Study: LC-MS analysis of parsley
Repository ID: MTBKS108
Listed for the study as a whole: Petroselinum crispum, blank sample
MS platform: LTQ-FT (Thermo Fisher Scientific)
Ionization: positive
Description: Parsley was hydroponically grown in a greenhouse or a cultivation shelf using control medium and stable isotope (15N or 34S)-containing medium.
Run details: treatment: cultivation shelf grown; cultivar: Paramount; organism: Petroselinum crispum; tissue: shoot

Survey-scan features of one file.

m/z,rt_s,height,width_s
307.1017,779,9.5e4,24
204.0865,779,6.9e4,29
561.1975,779,6.5e4,35
1108.3776,781,1.6e5,21
562.0728,781,8.2e4,27
365.1046,781,6.8e4,19
342.1387,781,6.7e4,19
524.1917,781,6.1e4,24
363.0682,784,1.9e5,21
504.1917,784,8.6e4,17
1280.4537,784,8.4e4,17
524.1872,784,6.0e4,24
145.0493,784,5.5e4,26
490.1761,788,2.0e5,20
867.2336,788,1.4e5,24
800.3020,788,8.8e4,12
684.2541,788,8.2e4,23
1288.9341,788,7.8e4,12
1206.4378,788,4.2e4,25
522.2011,790,2.0e5,35
594.2593,790,2.0e5,15
1047.2988,790,1.7e5,17
1026.3766,790,6.0e4,24
865.3040,790,5.4e4,24
887.2446,790,5.2e4,28
252.1441,793,1.4e5,14
864.3134,793,8.0e4,17
1217.3846,793,7.5e4,18
1209.3788,793,7.4e4,17
883.2576,796,1.1e5,16
875.2743,796,5.1e4,11
691.2445,796,4.8e4,16
832.2852,796,4.6e4,21
783.2144,799,2.1e5,35
738.1502,799,1.2e5,25
1228.3637,802,6.5e4,35
1043.3688,802,3.6e4,24
637.1699,802,2.8e4,14
855.2368,805,3.8e4,19
630.1073,809,1.2e5,17
588.0967,809,8.5e4,22
601.1560,809,7.9e4,11
291.0471,809,2.9e4,17
653.1686,816,3.4e4,14
207.0498,818,4.9e4,20
342.1386,818,4.6e4,10
272.0868,818,4.0e4,10
605.1315,821,1.1e5,20
189.0391,821,8.1e4,23
361.1527,821,6.8e4,23
225.0603,821,5.3e4,23
247.0425,821,2.7e4,23
242.0868,823,1.2e5,23
580.1545,826,8.6e4,13
307.0424,826,6.5e4,11
256.0814,829,1.8e5,12
337.0891,832,1.8e5,13
385.1330,832,1.5e5,16
683.1379,835,1.5e5,17
516.9731,835,1.1e5,24
673.2223,835,8.0e4,29
750.2011,839,1.6e5,12
962.2389,839,1.5e5,26
517.7174,839,1.3e5,20
562.9534,839,1.3e5,20
519.2099,839,1.3e5,17
561.1953,839,1.2e5,17
959.6801,839,1.1e5,20
560.3252,839,1.0e5,29
269.1225,839,1.0e5,11
614.7394,839,9.8e4,20
673.2112,839,9.7e4,32
342.1382,839,9.6e4,11
748.6443,839,8.0e4,29
518.4638,839,7.6e4,26
610.5665,839,6.8e4,23
356.1911,841,1.9e5,8
488.2328,841,1.5e5,14
239.1119,841,1.1e5,11
482.1065,841,9.6e4,12
560.3190,841,9.4e4,35
1120.5991,841,8.7e4,35
561.6320,841,4.0e4,27
423.0896,844,1.8e5,17
277.0680,844,9.3e4,11
967.4123,844,8.4e4,27
520.7174,846,3.3e4,20
741.3017,849,8.4e4,14
512.1177,849,8.2e4,17
627.1187,849,6.4e4,14
334.1130,849,5.9e4,17
322.1126,852,1.5e5,17
451.0504,852,4.3e4,36
955.2584,852,3.8e4,22
222.0605,856,1.3e5,25
187.0234,856,1.1e5,18
575.1806,856,1.0e5,14
592.2080,856,8.6e4,18
344.0905,856,6.4e4,25
564.1759,860,1.1e5,22
